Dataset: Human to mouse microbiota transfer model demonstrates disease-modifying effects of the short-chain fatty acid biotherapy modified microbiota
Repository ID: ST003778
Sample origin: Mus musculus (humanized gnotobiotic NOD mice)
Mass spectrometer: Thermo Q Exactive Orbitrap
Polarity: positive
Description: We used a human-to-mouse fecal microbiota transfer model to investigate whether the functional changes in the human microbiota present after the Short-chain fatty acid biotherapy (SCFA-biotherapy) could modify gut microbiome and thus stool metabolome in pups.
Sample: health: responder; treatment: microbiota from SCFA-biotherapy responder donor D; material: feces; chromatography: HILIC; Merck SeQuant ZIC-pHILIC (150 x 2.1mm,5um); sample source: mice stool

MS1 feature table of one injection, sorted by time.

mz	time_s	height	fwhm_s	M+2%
521.3431	245	3.7e6	37	-
438.2984	245	1.7e6	39	-
285.2987	245	1.3e6	69	-
289.2937	245	1.2e6	48	-
464.3127	245	1.1e6	42	-
652.4127	246	1.4e6	23	-
390.3217	246	1.1e6	65	-
534.2979	247	2.8e6	27	-
573.2942	247	1.6e6	52	-
249.1490	247	1.4e6	49	-
374.2302	247	1.4e6	17	-
333.2640	248	5.1e6	32	-
423.3624	248	2.1e6	66	-
504.3694	248	2.0e6	46	-
423.2752	248	1.8e6	37	-
894.5657	248	1.3e6	30	-
424.2819	248	1.7e6	45	-
213.1491	248	1.5e6	73	-
636.9011	248	1.2e6	8	-
304.2851	249	1.6e6	33	-
907.5789	249	1.2e6	23	-
309.1816	249	1.1e6	18	-
372.1847	249	1.1e6	20	-
422.3097	250	4.2e6	32	-
497.3471	250	3.9e6	44	-
893.5637	250	2.3e6	27	-
341.2690	250	2.2e6	54	-
564.3599	250	1.7e6	16	-
452.2768	250	1.4e6	42	-
349.1794	251	2.4e6	25	-
456.2984	251	2.1e6	37	-
479.2967	251	2.0e6	36	-
548.3491	251	1.3e6	26	-
334.2673	251	1.1e6	26	-
482.3609	252	2.4e6	25	-
636.3997	252	1.9e6	6	-
487.3425	252	1.6e6	37	-
379.2478	252	1.5e6	36	-
325.1515	252	1.5e6	15	-
880.5509	252	1.3e6	27	-
257.2673	252	1.1e6	31	-
492.2355	253	2.8e6	44	-
575.3082	253	1.7e6	17	-
414.2592	253	1.2e6	38	-
325.2741	254	1.9e6	50	-
785.4017	254	1.5e6	35	-
476.3076	255	1.8e6	20	-
244.1911	255	1.8e6	32	-
411.3297	256	2.1e6	35	-
567.3193	256	1.8e6	33	-
442.3768	257	3.3e6	62	-
471.3466	257	3.2e6	40	-
531.3128	258	1.9e6	39	-
205.1011	258	1.4e6	15	-
555.3123	258	1.4e6	35	-
313.1767	258	1.2e6	69	-
879.5481	259	2.1e6	27	-
432.2812	259	1.5e6	16	-
505.2678	259	1.3e6	38	-
172.1336	259	1.2e6	27	-
335.1630	260	3.7e6	28	-
321.2427	260	2.1e6	82	-
553.2956	260	2.0e6	22	-
377.2320	260	1.8e6	49	-
330.2393	260	1.5e6	12	-
410.1646	260	1.2e6	5	-
371.2424	261	1.2e6	68	-
680.5194	262	1.8e6	33	-
427.2664	263	4.1e6	34	-
439.3573	263	2.2e6	42	-
360.2141	263	1.9e6	19	-
409.2222	263	1.2e6	26	-
370.2336	263	1.1e6	33	-
307.2637	264	1.6e6	67	-
376.2238	265	2.4e6	34	-
412.2437	266	3.3e6	42	-
455.3498	266	2.6e6	43	-
361.2952	267	2.3e6	29	-
375.2739	267	2.3e6	46	-
521.2983	267	1.5e6	30	-
303.1707	267	5.6e6	32	-
305.1870	267	4.0e6	25	-
516.3000	267	2.2e6	31	-
333.2064	267	1.4e6	57	-
355.2489	268	1.7e6	42	-
373.2587	268	1.4e6	43	-
357.2810	268	1.3e6	29	-
457.3353	269	1.7e6	23	-
494.3234	269	1.2e6	39	-
180.1023	270	2.6e6	24	-
353.2327	270	1.8e6	52	-
535.3301	270	1.7e6	26	-
429.2690	270	1.5e6	33	-
943.5268	270	1.3e6	17	-
456.3325	271	3.5e6	19	-
191.0923	271	2.2e6	7	-
444.2962	271	2.0e6	18	-
321.1464	272	2.9e6	38	-
359.2794	272	1.7e6	37	-
342.2397	272	1.2e6	21	-
253.0712	273	1.8e6	6	-
491.3740	273	1.5e6	27	-
394.1977	273	1.4e6	69	-
416.2465	273	1.1e6	12	-
473.2140	273	1.1e6	9	-
428.2655	274	4.9e6	44	-
379.3058	274	1.7e6	23	-
351.2165	274	1.2e6	59	-
614.2324	274	1.1e6	14	-
417.2031	275	1.5e6	34	-
430.2801	275	1.4e6	27	-
350.1239	276	1.1e6	14	-
416.1706	276	2.8e6	11	-
310.2746	276	1.5e6	13	-
376.1867	276	1.3e6	34	-
255.0869	277	2.2e6	6	-
322.1284	277	1.4e6	7	-
296.1491	277	1.1e6	21	-
400.1395	278	4.7e6	6	-
272.1134	278	3.9e6	5	-
377.2900	278	2.2e6	16	-
420.1665	278	1.3e6	19	-
364.1389	278	1.2e6	15	-
503.3380	278	1.1e6	43	-
352.1775	278	1.1e6	5	-
402.2855	279	2.7e6	5	-
364.1879	279	2.3e6	17	-
428.3013	279	2.3e6	9	-
393.2274	279	2.2e6	34	-
448.2813	279	2.1e6	13	-
430.3167	279	1.7e6	16	-
520.2800	279	1.5e6	5	-
374.2447	279	1.4e6	8	-
413.2512	279	1.3e6	29	-
524.2615	279	1.3e6	21	-
599.4034	279	1.1e6	5	-
621.3138	280	5.5e6	30	21
346.2590	280	4.5e6	37	-
603.3033	280	4.1e6	25	-
477.2721	280	2.8e6	28	-
329.2328	280	2.4e6	8	-
395.2436	280	1.9e6	16	-
450.2972	280	1.8e6	5	-
375.2161	280	1.8e6	50	-
386.2542	280	1.7e6	36	-
561.3301	280	1.7e6	22	-
402.2495	280	1.7e6	20	-
545.2929	280	1.6e6	6	-
611.3452	280	1.6e6	5	-
369.2269	280	1.5e6	37	-
289.1784	280	1.4e6	34	-
470.2650	280	1.4e6	6	-
301.2018	280	1.1e6	9	-
305.2328	280	1.1e6	5	-
338.1737	280	1.1e6	6	-
311.2224	281	4.6e6	19	-
541.2669	281	3.9e6	6	-
468.3084	281	3.4e6	6	-
331.2485	281	3.2e6	7	-
411.2383	281	3.1e6	18	-
325.2011	281	2.4e6	7	-
404.2106	281	2.3e6	5	-
609.3275	281	2.1e6	9	-
460.2918	281	2.0e6	8	-
334.1778	281	1.7e6	8	-
547.3120	281	1.6e6	11	-
434.2569	281	1.6e6	5	-
414.2523	281	1.4e6	6	-
318.2281	281	1.2e6	5	-
466.2923	281	1.1e6	7	-
550.2945	282	2.4e6	19	-
586.3429	282	2.4e6	12	-
650.3380	282	2.0e6	5	-
518.3498	282	1.6e6	33	-
410.2551	282	1.4e6	32	-
589.2880	282	1.2e6	14	-
397.2004	282	1.1e6	5	-
410.2262	283	1.2e6	20	-
188.1288	286	1.1e6	13	-
341.1708	287	5.4e6	10	-
520.3658	287	2.6e6	7	-
524.3710	287	1.3e6	7	-
424.3075	287	1.1e6	45	-
380.1842	287	1.1e6	10	-
441.3734	288	5.3e6	8	-
457.3682	288	4.8e6	8	-
279.1716	288	3.0e6	9	-
391.2874	288	1.9e6	9	-
413.1745	289	2.4e6	40	-
342.2400	289	1.3e6	6	-
251.1647	290	3.4e6	19	-
319.1659	290	2.6e6	9	-
388.1878	290	2.5e6	6	-
265.1554	290	2.4e6	12	-
173.0814	290	1.2e6	16	-
257.1752	290	1.2e6	15	-
194.1182	290	1.2e6	6	-
321.1822	290	1.2e6	10	-
443.2507	290	1.2e6	8	-
373.2759	290	1.1e6	14	-
327.2175	291	5.0e6	11	-
191.0922	291	4.7e6	5	-
349.2594	291	3.6e6	5	-
362.1725	291	3.5e6	10	-
338.1735	291	3.2e6	9	-
294.1556	291	2.9e6	6	-
446.2763	291	2.9e6	7	-
534.2943	291	2.3e6	6	-
137.0964	291	2.3e6	8	-
429.2361	291	2.3e6	7	-
350.1737	291	2.1e6	8	-
292.2130	291	2.0e6	5	-
360.2381	291	1.9e6	10	-
378.2022	291	1.9e6	10	-
343.1873	291	1.8e6	25	-
328.1885	291	1.8e6	17	-
285.1822	291	1.7e6	5	-
87.0442	291	1.7e6	7	-
404.2645	291	1.7e6	28	-
324.1925	291	1.7e6	8	-
424.2075	291	1.7e6	19	-
367.2109	291	1.7e6	32	-
398.2291	291	1.6e6	3	-
448.1715	291	1.6e6	5	-
105.0548	291	1.6e6	6	-
348.1928	291	1.4e6	15	-
385.2218	291	1.4e6	11	-
373.1987	291	1.4e6	24	-
273.1837	291	1.4e6	46	-
339.1930	291	1.3e6	15	-
532.2957	291	1.3e6	10	-
265.1433	291	1.3e6	15	-
404.1816	291	1.3e6	10	-
635.3411	291	1.3e6	5	-
316.2241	291	1.3e6	5	-
511.2564	291	1.3e6	9	-
310.1774	291	1.3e6	9	-
368.2181	291	1.3e6	58	-
460.2522	291	1.2e6	5	-
376.1808	291	1.2e6	5	-
305.1141	291	1.1e6	5	-
326.1731	292	5.3e6	21	-
541.2670	292	4.8e6	6	-
227.1286	292	4.7e6	7	-
364.2703	292	4.7e6	8	-
263.1405	292	4.5e6	15	-
332.1825	292	4.5e6	8	-
181.0863	292	3.1e6	10	-
336.1929	292	3.0e6	9	-
300.1806	292	2.5e6	10	-
343.2116	292	2.3e6	9	-
219.1386	292	2.3e6	7	-
302.2090	292	2.2e6	11	-
332.2195	292	2.1e6	6	-
366.2044	292	2.0e6	6	-
342.2036	292	1.9e6	8	-
444.2604	292	1.8e6	34	-
299.1611	292	1.8e6	16	-
244.1548	292	1.6e6	7	-
361.2217	292	1.6e6	9	-
354.2034	292	1.6e6	7	-
245.1503	292	1.6e6	12	-
247.1330	292	1.4e6	8	-
361.1768	292	1.4e6	40	-
239.1645	292	1.4e6	11	-
271.1665	292	1.3e6	14	-
221.1542	292	1.3e6	22	-
380.2180	292	1.2e6	22	-
318.2279	292	1.2e6	5	-
445.2308	292	1.2e6	5	-
390.2020	292	1.1e6	26	-
273.1700	292	1.1e6	36	-
347.2433	293	5.3e6	8	-
542.2720	293	4.7e6	8	-
467.2513	293	4.5e6	8	-
378.2494	293	4.4e6	8	-
425.2400	293	4.0e6	7	-
389.1712	293	3.2e6	11	-
334.1777	293	3.1e6	9	-
345.2283	293	2.9e6	11	-
325.1763	293	2.7e6	15	-
340.1879	293	1.9e6	19	-
360.1574	293	1.9e6	19	-
275.1859	293	1.7e6	12	-
367.1872	293	1.6e6	26	-
348.1567	293	1.6e6	7	-
376.2325	293	1.5e6	7	-
303.2166	293	1.4e6	6	-
442.1976	293	1.4e6	18	-
396.2131	293	1.3e6	12	-
283.1539	293	1.3e6	19	-
491.2481	293	1.2e6	9	-
420.2131	293	1.2e6	5	-
392.1838	293	1.2e6	15	-
438.2264	293	1.2e6	24	-
509.2600	293	1.2e6	8	-
466.2915	293	1.2e6	6	-
465.2340	293	1.1e6	10	-
212.1284	293	1.1e6	35	-
167.1071	293	1.1e6	83	-
283.1906	293	1.1e6	5	-
426.1986	293	1.1e6	14	-
452.2401	294	4.3e6	9	-
611.2659	294	2.7e6	9	-
359.2281	294	1.7e6	15	-
495.2465	294	1.6e6	9	-
359.1820	294	1.6e6	48	-
307.1903	294	1.5e6	20	-
407.1823	294	1.4e6	16	-
237.1491	294	1.4e6	40	-
379.1880	294	1.3e6	44	-
470.2288	294	1.2e6	10	-
406.2001	294	1.2e6	8	-
446.2258	294	1.2e6	17	-
451.2086	294	1.1e6	5	-
397.1986	295	4.0e6	7	-
358.1984	295	3.8e6	16	36
410.1637	295	3.0e6	7	-
307.1662	295	2.3e6	12	-
365.1712	295	2.2e6	37	-
444.2126	295	1.9e6	7	-
408.2130	295	1.9e6	25	-
309.1817	295	1.8e6	15	-
275.1611	295	1.7e6	15	-
421.2087	295	1.6e6	16	-
479.2503	295	1.6e6	7	-
280.1657	295	1.6e6	5	-
293.1235	295	1.6e6	7	-
293.1501	295	1.6e6	25	-
357.2054	295	1.4e6	64	-
412.2095	295	1.4e6	9	-
362.1937	295	1.3e6	8	-
331.1885	295	1.2e6	8	-
391.2092	295	5.3e6	15	-
518.2619	295	3.7e6	10	-
425.1917	295	3.7e6	14	-
209.1179	295	3.4e6	13	-
479.2143	295	3.2e6	22	-
415.2192	295	2.1e6	10	-
245.1387	295	2.0e6	10	-
423.2234	295	1.9e6	15	-
363.2381	295	1.8e6	10	-
244.2019	295	1.8e6	10	-
347.1611	295	1.7e6	16	-
409.1975	295	1.7e6	13	-
607.3115	295	1.7e6	12	-
423.1790	295	1.4e6	36	-
335.1251	295	1.3e6	13	-
468.2534	295	1.2e6	7	-
222.1131	296	3.9e6	19	-
395.1809	296	3.4e6	19	-
269.1513	296	3.0e6	27	-
389.2043	296	2.9e6	14	-
344.1831	296	2.8e6	15	-
337.1766	296	2.7e6	15	-
318.1675	296	2.5e6	25	-
320.1129	296	2.3e6	17	-
339.1553	296	2.1e6	32	-
431.2148	296	2.1e6	11	-
380.2650	296	2.0e6	17	-
363.1552	296	1.9e6	88	-
400.2699	296	1.8e6	14	-
314.1725	296	1.8e6	22	-
322.1777	296	1.8e6	27	-
453.2381	296	1.7e6	16	-
401.2049	296	1.7e6	10	-
372.1110	296	1.5e6	7	-
290.1967	296	1.5e6	16	-
338.1379	296	1.4e6	12	-
235.1333	296	1.4e6	28	-
318.2039	296	1.4e6	13	-
442.1659	296	1.3e6	28	-
329.1514	296	1.3e6	13	-
329.1145	296	1.2e6	48	-
432.2145	296	1.2e6	25	-
390.1553	296	1.1e6	5	-
227.1393	296	1.1e6	27	-
225.1488	296	1.1e6	61	-
369.1654	297	5.4e6	12	-
296.1622	297	2.6e6	24	-
273.1240	297	1.8e6	14	-
232.0973	297	1.8e6	14	-
450.1769	297	1.7e6	21	-
291.1460	297	1.5e6	9	-
381.1665	297	1.3e6	35	-
271.1540	297	1.3e6	50	-
230.0849	298	2.0e6	11	-
437.1933	298	1.8e6	12	-
224.1285	298	1.6e6	36	-
245.1751	298	1.2e6	24	-
391.2680	298	1.2e6	5	-
395.3005	299	2.0e6	16	-
312.1585	299	1.9e6	39	-
195.1386	299	1.5e6	40	-
420.1667	299	1.1e6	25	-
239.1394	300	5.4e6	23	-
323.1605	300	3.4e6	23	-
266.1388	300	2.5e6	18	-
320.1621	300	2.3e6	15	-
394.1494	300	1.4e6	25	-
